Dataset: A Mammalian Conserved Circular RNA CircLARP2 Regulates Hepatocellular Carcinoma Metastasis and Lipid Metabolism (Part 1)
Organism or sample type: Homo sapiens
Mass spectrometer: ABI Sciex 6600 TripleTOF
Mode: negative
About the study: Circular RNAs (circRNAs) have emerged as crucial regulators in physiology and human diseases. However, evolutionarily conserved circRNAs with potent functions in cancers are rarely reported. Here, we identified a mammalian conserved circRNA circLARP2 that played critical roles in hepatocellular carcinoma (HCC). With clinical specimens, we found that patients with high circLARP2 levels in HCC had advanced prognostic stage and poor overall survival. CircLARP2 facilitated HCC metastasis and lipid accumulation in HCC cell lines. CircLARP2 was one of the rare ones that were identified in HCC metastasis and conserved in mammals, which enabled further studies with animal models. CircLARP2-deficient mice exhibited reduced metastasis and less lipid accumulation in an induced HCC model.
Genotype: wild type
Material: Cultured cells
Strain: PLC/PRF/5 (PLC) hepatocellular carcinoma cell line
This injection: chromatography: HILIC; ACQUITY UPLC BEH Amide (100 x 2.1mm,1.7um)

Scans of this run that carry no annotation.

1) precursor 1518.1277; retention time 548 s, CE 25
112.9849 999
168.0430 41
279.2318 22
301.8996 21
383.9842 22
687.5475 508
688.5514 108
1021.5084 29

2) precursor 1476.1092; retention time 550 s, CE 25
83.9296 65
208.8985 68
212.2175 59
281.2496 999
426.0254 66
648.3740 60
773.5358 789

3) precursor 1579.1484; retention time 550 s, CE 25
78.9581 40
168.0430 79
281.2493 71
327.2345 53
687.5477 999
688.5546 33
816.5545 68

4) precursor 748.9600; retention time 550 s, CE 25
78.9581 83
168.0429 245
169.0463 29
687.5479 55
688.5509 999
689.5548 153

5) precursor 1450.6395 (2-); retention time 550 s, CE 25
78.9581 22
168.0427 39
687.5477 999
688.5513 511
747.5679 45
748.5756 35

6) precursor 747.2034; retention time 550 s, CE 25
78.9582 51
168.0428 186
687.5476 999

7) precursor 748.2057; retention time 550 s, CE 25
78.9582 57
168.0429 173
687.5477 62
688.5510 999

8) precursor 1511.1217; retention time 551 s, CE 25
168.0434 88
256.4625 39
301.2182 70
412.5510 41
465.8322 46
507.2758 40
654.3708 40
687.5490 999
748.5264 60

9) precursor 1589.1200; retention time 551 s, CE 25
78.9582 139
122.5860 46
136.0585 43
152.9951 111
191.1662 42
241.0117 283
242.0163 47
281.2498 298
282.2513 99
301.8990 54
305.2497 190
306.2541 73
417.2436 140
475.8456 53
579.2921 66
580.3021 51
885.5540 839
886.5586 999
1218.5059 55

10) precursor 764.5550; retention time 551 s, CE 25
78.9584 95
140.0114 192
196.0373 95
253.2168 203
254.2209 111
255.2342 111
256.2360 81
257.2300 169
258.2320 163
259.2373 74
279.2332 113
280.2392 100
281.2493 498
282.2526 573
283.2554 178
301.2179 854
302.2216 999
303.2288 651
304.2368 228
305.2426 115
329.2500 198
330.2538 199
331.2576 129
345.2448 701
436.2842 329
438.3013 119
480.3016 102
687.5479 186

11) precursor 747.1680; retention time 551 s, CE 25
78.9582 49
168.0429 207
687.5477 999

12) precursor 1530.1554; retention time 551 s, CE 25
78.9582 55
97.9526 46
168.0432 138
287.5970 54
351.0549 49
486.8695 49
687.5479 999
688.5504 482
689.5494 67
860.6062 61

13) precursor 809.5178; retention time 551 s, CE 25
96.9548 51
123.0162 65
126.9594 50
226.0838 57
241.0134 77
255.2323 234
257.2278 198
258.2311 112
286.7899 60
301.2184 999
302.2219 779
464.3164 154
465.3223 157
553.2854 73
648.0035 53
749.5361 638
809.5255 341

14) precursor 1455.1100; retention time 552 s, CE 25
78.9581 88
168.0429 153
227.2018 118
228.2060 30
255.2333 98
256.2366 45
687.5474 603
688.5509 999
689.5547 542
690.5107 65
691.5101 63
692.5192 31

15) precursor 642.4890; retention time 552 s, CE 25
78.9581 148
100.9358 24
122.9846 317
200.1011 26
370.0683 31
383.7272 26
506.6039 26
536.1296 27
642.4899 999

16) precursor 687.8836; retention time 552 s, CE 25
78.9582 384
168.0428 999

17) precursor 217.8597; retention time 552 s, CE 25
105.1393 845
114.5890 885
120.4209 999

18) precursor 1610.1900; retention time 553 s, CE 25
78.9581 88
89.0237 61
101.0239 57
113.0240 30
119.0345 29
143.0347 27
161.0454 31
168.0426 96
179.0558 47
616.4753 58
617.4772 39
630.4940 56
631.4944 24
680.5483 21
687.5477 999
688.5514 790
698.5721 24
699.5641 37
747.5674 27
748.5707 28
860.6164 156
861.6176 202

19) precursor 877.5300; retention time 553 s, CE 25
78.9583 30
146.9606 53
168.0428 84
174.9557 185
224.0696 77
229.1954 59
230.2005 29
281.2498 999
282.2529 593
282.2879 36
283.2437 412
284.2470 312
301.9462 40
327.2342 949
328.2373 739
409.6528 22
421.4789 24
489.3226 35
506.3315 108
506.4021 22
507.3292 140
653.1191 21
816.5626 41
817.5610 899

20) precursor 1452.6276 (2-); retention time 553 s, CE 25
168.0429 27
227.2022 25
255.2339 25
687.5477 999
688.5524 202
689.5547 137
690.5103 72
747.5685 63

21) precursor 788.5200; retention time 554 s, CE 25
140.0116 74
152.9957 69
168.0431 110
196.0382 59
202.2211 45
227.2013 63
239.2020 282
241.2180 333
253.2179 818
255.2339 236
259.2447 50
265.2180 418
267.2334 529
279.2340 882
281.2497 277
293.2502 121
295.2659 66
301.2173 230
303.2343 999
305.2492 395
307.2649 132
327.2336 68
329.2505 503
434.2782 50
494.5081 49
502.2891 73
712.1441 54
728.5250 808

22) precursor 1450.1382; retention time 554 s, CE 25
78.9582 43
168.0429 74
687.5476 999
688.5551 25

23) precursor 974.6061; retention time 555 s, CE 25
81.0913 35
112.9850 999
117.1348 35
120.1186 40
343.3998 39
361.8969 37
583.5247 38
600.6713 39
649.2611 41
860.6126 175
939.1237 43

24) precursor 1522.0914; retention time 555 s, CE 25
87.7416 60
108.7751 53
112.9850 999
125.3635 56
159.9953 51
213.1693 50
222.0218 52
226.2717 52
227.2028 96
687.5482 213
688.5514 194
1448.9578 77

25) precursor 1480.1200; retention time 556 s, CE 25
78.9583 76
168.0430 165
227.2015 115
228.2053 22
253.2187 31
255.2345 40
281.2510 92
687.5477 999
688.5511 925
716.5277 75
717.5336 76
732.2612 21
747.5748 24
1225.4572 24

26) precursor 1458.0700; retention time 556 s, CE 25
80.0635 91
137.9782 100
178.8760 105
227.2017 999
228.2050 435
255.2337 970
256.2368 422
337.7795 100
389.1919 88
462.3630 102
565.5828 117
579.7148 102
690.5083 544
691.5131 799
692.5168 517
757.1072 111
759.0488 99
1141.3350 104

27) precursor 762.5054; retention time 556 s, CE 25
140.0114 84
168.0429 45
196.0374 70
227.2017 72
239.2022 999
241.2183 93
253.2179 398
255.2340 554
257.2292 149
267.2342 53
269.2502 102
270.2533 83
271.2280 68
272.2329 62
279.2343 191
281.2495 817
281.2822 56
282.2532 138
283.2445 118
301.2183 863
301.2556 64
303.2339 400
327.2347 240
329.2514 129
478.2950 84
702.5113 394
716.5560 61
762.5162 406

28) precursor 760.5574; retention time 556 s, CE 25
78.9580 26
89.0234 133
101.0232 63
113.0240 59
119.0345 82
179.0562 48
225.2228 37
251.2027 120
253.2178 180
271.2289 999
279.2347 50
281.2497 580
534.4915 151
552.5067 56
673.4755 35
700.5265 135
714.5524 218

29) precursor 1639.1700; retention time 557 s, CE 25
89.0238 325
95.6310 118
99.4724 83
101.0238 278
113.0237 151
114.5025 95
119.0349 145
146.9613 109
150.9558 82
174.9555 245
179.0564 271
227.2019 478
233.8676 83
253.2182 246
255.2339 175
274.5051 104
281.2500 362
312.0091 86
419.0024 87
698.5574 120
716.5293 420
717.5320 257
815.7123 93
860.6122 722
861.6180 999

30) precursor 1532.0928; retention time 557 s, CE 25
93.3706 269
104.3362 253
111.8559 285
126.1862 330
128.1129 279
189.0745 317
227.2026 566
255.2341 999
267.2325 314
281.2487 463
303.2339 648
307.2640 317
350.0476 262
370.4786 318
690.5184 421
766.5421 652

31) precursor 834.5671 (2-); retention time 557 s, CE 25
78.9581 206
96.9687 32
152.9955 461
283.2658 999
301.2178 127
327.2340 210
419.2583 959
437.2692 358
463.2280 136
481.2356 23
490.3315 20
747.5002 992
774.5396 75

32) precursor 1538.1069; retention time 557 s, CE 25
78.9580 158
84.2429 68
139.7183 67
152.9950 303
225.7361 74
241.0141 88
242.5283 63
255.2351 119
279.2945 70
281.2510 130
283.2667 453
284.2677 169
301.8826 69
301.9059 108
419.2598 286
420.2603 138
437.2703 126
550.3761 66
687.5469 108
747.5007 198
748.5047 285
834.5380 114
835.5361 999
1272.1240 73
1330.9099 73

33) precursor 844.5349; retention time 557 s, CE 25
112.9849 999

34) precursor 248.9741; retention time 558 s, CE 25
248.9739 999

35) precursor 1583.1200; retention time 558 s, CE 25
227.2025 837
255.2350 999
281.2495 626
299.0270 381
301.9473 827
327.2349 763
528.4454 379
716.5200 681
717.5366 607

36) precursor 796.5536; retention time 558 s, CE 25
100.9389 113
119.8918 107
227.2034 126
303.2336 999
450.2991 230
556.3840 106
736.5321 411

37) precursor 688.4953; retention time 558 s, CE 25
78.9582 382
122.9846 54
168.0429 999
169.0464 108
253.2166 21

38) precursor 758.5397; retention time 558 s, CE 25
95.9044 61
251.2025 999
253.2178 151
698.5128 400

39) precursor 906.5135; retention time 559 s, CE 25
83.0132 21
85.0289 44
87.0081 27
89.0235 484
95.0125 22
97.0284 39
101.0236 424
113.0238 264
119.0342 219
131.0345 45
143.0346 141
146.9605 111
161.0456 177
174.9559 387
179.0562 249
185.2038 27
221.0672 34
255.2334 42
280.2652 36
301.9484 39
485.3692 23
536.5078 210
680.5455 118
698.5623 160
860.6133 999

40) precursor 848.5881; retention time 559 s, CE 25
152.9946 254
196.8389 103
224.0724 128
283.2395 206
283.2691 314
301.9448 162
327.2342 999
419.2570 309
463.2281 112
478.3304 235
488.7767 103
747.4898 188
788.5673 603

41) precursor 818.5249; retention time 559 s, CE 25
112.9852 999
253.2176 937
279.2347 194
281.2493 297
282.2542 368
327.2342 288
328.2380 493
329.2404 209
357.2814 420
508.3158 205
578.0255 188
686.2468 177

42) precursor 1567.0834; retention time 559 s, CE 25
78.9581 208
112.2976 42
152.9955 377
241.0120 133
245.0957 41
255.2337 121
267.7166 37
281.2491 190
283.2652 723
284.2692 148
301.2207 40
327.2341 96
341.6126 36
417.2433 37
419.2577 402
420.2596 119
437.2682 140
438.2722 66
529.7791 43
726.0505 40
747.4959 290
748.5039 306
834.5316 215
835.5392 999
836.5441 44
838.8141 39
861.5522 133
1165.4755 36

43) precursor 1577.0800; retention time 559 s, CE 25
78.0676 41
84.6660 37
96.8693 38
102.6502 34
112.9849 999
113.9876 47
123.6606 34
127.9668 47
180.0583 37
200.2544 38
253.2164 76
263.0794 39
305.9632 40
1005.4016 47

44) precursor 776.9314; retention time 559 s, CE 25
168.0430 36
224.0700 25
227.2020 206
253.2180 999
254.2216 84
255.2338 467
256.2371 46
281.2496 323
282.2538 41
301.9516 20
480.3102 40
716.5272 358
717.5297 98

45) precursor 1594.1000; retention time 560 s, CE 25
78.9581 71
98.5628 34
152.9955 96
223.0028 57
241.0126 266
281.2495 548
282.2536 173
297.0409 33
417.2416 156
418.2469 52
497.6375 34
531.9174 29
579.2982 110
580.2953 42
609.7142 30
861.5529 793
862.5570 999

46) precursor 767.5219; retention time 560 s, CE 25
121.9720 104
168.0431 131
253.2179 652
254.2212 273
255.2341 999
256.2378 448
277.2200 155
278.2213 178
281.2505 249
282.2536 187
303.2349 875
304.2355 656
305.2502 171
306.2531 160
497.5650 120
518.1773 114
587.1870 97
717.5291 291

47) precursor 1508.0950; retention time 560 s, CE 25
168.0429 25
227.2023 142
253.2182 982
255.2339 382
281.2498 250
480.3105 48
716.5270 999
776.5488 40

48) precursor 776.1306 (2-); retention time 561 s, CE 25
227.2019 111
253.2180 960
255.2337 400
281.2495 237
480.3103 63
716.5268 999

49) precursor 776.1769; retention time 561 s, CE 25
168.0427 28
227.2021 97
253.2181 999
255.2338 424
281.2498 207
480.3134 47
716.5263 430

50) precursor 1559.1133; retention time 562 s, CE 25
100.2752 67
140.0145 62
214.1115 64
227.2032 110
253.2183 999
254.2216 182
255.2337 752
256.2380 191
259.2435 112
281.2492 219
303.2342 989
304.2385 275
341.9297 77
480.3123 160
647.0906 90
698.0876 79
716.5237 637
717.5313 496
766.5425 563
767.5466 564
1344.5135 82
1372.9922 94

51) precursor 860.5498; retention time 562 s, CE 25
78.9584 283
85.0294 145
89.0236 407
101.0238 373
113.0240 240
116.9819 115
119.0347 127
128.9586 181
143.0341 113
152.9958 455
161.0445 135
177.8017 106
179.0562 122
204.8940 131
234.9331 116
241.0127 464
242.2663 123
281.2498 999
309.2809 687
417.2447 262
445.2758 465
536.5016 158
579.2965 254
698.5567 201
773.5180 205
